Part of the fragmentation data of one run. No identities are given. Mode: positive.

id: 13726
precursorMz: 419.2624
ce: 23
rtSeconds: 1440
MZ: [88.9277, 90.9766, 129.1631, 202.0655, 344.0646, 350.8934, 362.7053]
intensity: [53, 71, 50, 100, 51, 64, 47]

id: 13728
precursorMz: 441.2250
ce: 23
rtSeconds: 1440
MZ: [50.9699, 65.9076, 293.7556, 321.7718, 367.4195, 441.2244]
intensity: [4, 3, 4, 4, 4, 100]

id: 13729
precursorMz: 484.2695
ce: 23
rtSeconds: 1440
MZ: [113.8378, 123.8627, 131.1609, 269.7771, 281.2722, 314.9537, 366.0450, 376.8539, 484.2748]
intensity: [36, 37, 36, 46, 45, 41, 37, 37, 100]

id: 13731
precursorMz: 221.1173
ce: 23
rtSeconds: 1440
MZ: [64.0570, 90.9766, 145.8208, 202.0656, 221.1173]
intensity: [6, 33, 6, 11, 100]

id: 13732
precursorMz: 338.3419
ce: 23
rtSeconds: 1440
MZ: [56.9360, 160.0465, 168.1922, 269.0522, 289.0957, 338.3423]
intensity: [33, 30, 32, 38, 29, 100]

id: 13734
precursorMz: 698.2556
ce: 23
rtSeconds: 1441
MZ: [138.0337, 163.1406, 221.0849, 225.0430, 239.0949, 295.1032, 365.9407, 369.1225]
intensity: [31, 34, 37, 55, 100, 86, 31, 90]

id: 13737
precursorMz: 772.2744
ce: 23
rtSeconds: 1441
MZ: [93.9862, 99.0310, 144.1407, 239.0951, 388.6815]
intensity: [100, 85, 78, 82, 88]

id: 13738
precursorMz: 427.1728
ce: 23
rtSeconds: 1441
MZ: [202.0656, 235.2814, 427.1717]
intensity: [33, 17, 100]

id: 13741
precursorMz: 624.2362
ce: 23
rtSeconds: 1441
MZ: [75.7842, 112.5401, 173.2579, 260.0552, 407.7181]
intensity: [92, 88, 75, 90, 100]

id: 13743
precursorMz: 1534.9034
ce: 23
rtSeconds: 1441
MZ: [162.8373, 304.7227, 359.4222, 468.5714, 1187.7434, 1528.5977]
intensity: [82, 92, 88, 88, 100, 98]

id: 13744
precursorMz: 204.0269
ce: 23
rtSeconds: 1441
MZ: [50.0561, 59.9169, 125.1548, 201.0318, 204.0271]
intensity: [14, 12, 14, 14, 100]

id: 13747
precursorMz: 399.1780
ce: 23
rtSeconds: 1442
MZ: [68.0257, 76.0146, 187.8928, 188.9474, 246.1696, 270.8704, 399.1777]
intensity: [2, 2, 2, 3, 2, 2, 100]

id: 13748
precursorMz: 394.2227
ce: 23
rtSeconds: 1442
MZ: [79.0766, 121.1439, 146.9040, 166.0164, 236.2591, 271.8721, 276.2239]
intensity: [81, 100, 83, 81, 79, 79, 72]

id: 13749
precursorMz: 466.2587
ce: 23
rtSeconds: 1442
MZ: [71.2496, 94.7525, 102.2130, 120.2137, 134.7780, 200.8395, 283.8761, 307.6944]
intensity: [97, 80, 83, 84, 84, 93, 93, 100]

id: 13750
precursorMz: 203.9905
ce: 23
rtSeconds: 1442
MZ: [55.0434, 203.9902]
intensity: [13, 100]

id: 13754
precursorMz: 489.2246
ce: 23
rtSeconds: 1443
MZ: [61.9595, 64.9560, 143.0221, 236.7513, 312.9554, 329.1433, 411.8673, 489.2249]
intensity: [6, 7, 7, 8, 6, 7, 7, 100]

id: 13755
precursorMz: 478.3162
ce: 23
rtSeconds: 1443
MZ: [51.2418, 57.4381, 61.7025, 98.7135, 108.6306, 113.7604, 114.8056, 132.4957, 142.4162, 196.2879, 198.1468, 236.3047, 264.2397, 423.7592]
intensity: [91, 88, 100, 79, 81, 76, 73, 77, 84, 92, 80, 94, 82, 85]

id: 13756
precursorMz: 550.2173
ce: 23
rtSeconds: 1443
MZ: [114.0906, 203.0858, 219.0206, 315.2353, 498.5702]
intensity: [20, 100, 22, 23, 24]

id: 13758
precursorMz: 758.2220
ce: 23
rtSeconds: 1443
MZ: [149.0449, 167.0555, 221.0845, 225.0430, 239.0943, 264.2355, 281.0511, 295.1049, 299.0616, 341.0195, 355.0701, 359.0291, 415.0364, 429.0889, 503.1078, 614.0234, 758.2219]
intensity: [11, 8, 13, 11, 18, 5, 37, 5, 100, 11, 36, 28, 24, 60, 53, 4, 9]

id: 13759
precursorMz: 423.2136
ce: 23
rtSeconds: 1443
MZ: [56.9341, 194.1603, 256.1337, 423.2143]
intensity: [7, 8, 8, 100]

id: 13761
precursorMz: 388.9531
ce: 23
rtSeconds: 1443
MZ: [100.8702, 177.0260, 190.1990, 209.1019, 255.9581, 312.0016]
intensity: [87, 84, 92, 93, 81, 100]

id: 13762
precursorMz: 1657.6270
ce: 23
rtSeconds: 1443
MZ: [165.7563, 170.5397, 190.9523, 202.0886, 251.9567, 297.0157, 347.8899, 358.1716, 920.3429, 948.5529, 1124.0901, 1285.2782]
intensity: [56, 61, 59, 100, 58, 58, 62, 75, 62, 60, 66, 68]

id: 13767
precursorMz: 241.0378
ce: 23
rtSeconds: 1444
MZ: [53.0313, 56.2678, 64.2082, 109.8650, 204.4025, 209.2622]
intensity: [91, 98, 99, 92, 94, 100]

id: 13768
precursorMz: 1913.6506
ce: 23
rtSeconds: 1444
MZ: [151.4758, 175.7401, 191.7834, 192.7778, 212.0295, 218.8664, 240.9243, 360.6189, 466.2258, 592.6450]
intensity: [81, 89, 81, 90, 77, 76, 93, 80, 85, 100]

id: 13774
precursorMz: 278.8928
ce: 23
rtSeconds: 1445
MZ: [56.0038, 94.9547, 99.9755]
intensity: [100, 99, 99]

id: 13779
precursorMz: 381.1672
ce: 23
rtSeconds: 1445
MZ: [78.9391, 88.9783, 179.1433, 250.1090, 381.1670]
intensity: [7, 8, 6, 7, 100]

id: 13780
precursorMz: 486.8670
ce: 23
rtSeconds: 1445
MZ: [58.0737, 58.9391, 61.9920, 175.0810, 296.1191, 358.2755, 390.6840]
intensity: [84, 85, 89, 88, 100, 85, 91]

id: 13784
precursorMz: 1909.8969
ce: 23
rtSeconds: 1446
MZ: [193.9092, 310.5436, 387.6932, 583.8241, 606.1380, 953.6372, 1133.6091, 1271.9851, 1446.1938]
intensity: [86, 78, 81, 95, 90, 81, 90, 89, 100]

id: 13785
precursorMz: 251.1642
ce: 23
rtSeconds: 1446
MZ: [102.8524, 251.1640]
intensity: [26, 100]

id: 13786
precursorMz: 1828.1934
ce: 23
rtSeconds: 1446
MZ: [246.5839, 249.2631, 268.4836, 398.4872, 428.1617, 594.3940, 618.9496, 641.4951, 851.5522, 1513.3334, 1540.8994]
intensity: [77, 76, 78, 90, 81, 75, 72, 81, 93, 100, 84]

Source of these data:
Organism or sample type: Homo sapiens
MS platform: Thermo Orbitrap Exploris 240
Study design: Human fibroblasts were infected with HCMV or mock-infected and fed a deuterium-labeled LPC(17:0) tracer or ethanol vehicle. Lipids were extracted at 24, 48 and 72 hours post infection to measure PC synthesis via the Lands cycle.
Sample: time: 48 hours post infection; strain: HFF-hTERT fibroblasts; treatment: HCMV infection (TB40/E-GFP); material: cultured fibroblast cells; chromatography: Reversed phase; Phenomenex Kinetex C18 (100 x 2.1mm,2.6um)
Dataset: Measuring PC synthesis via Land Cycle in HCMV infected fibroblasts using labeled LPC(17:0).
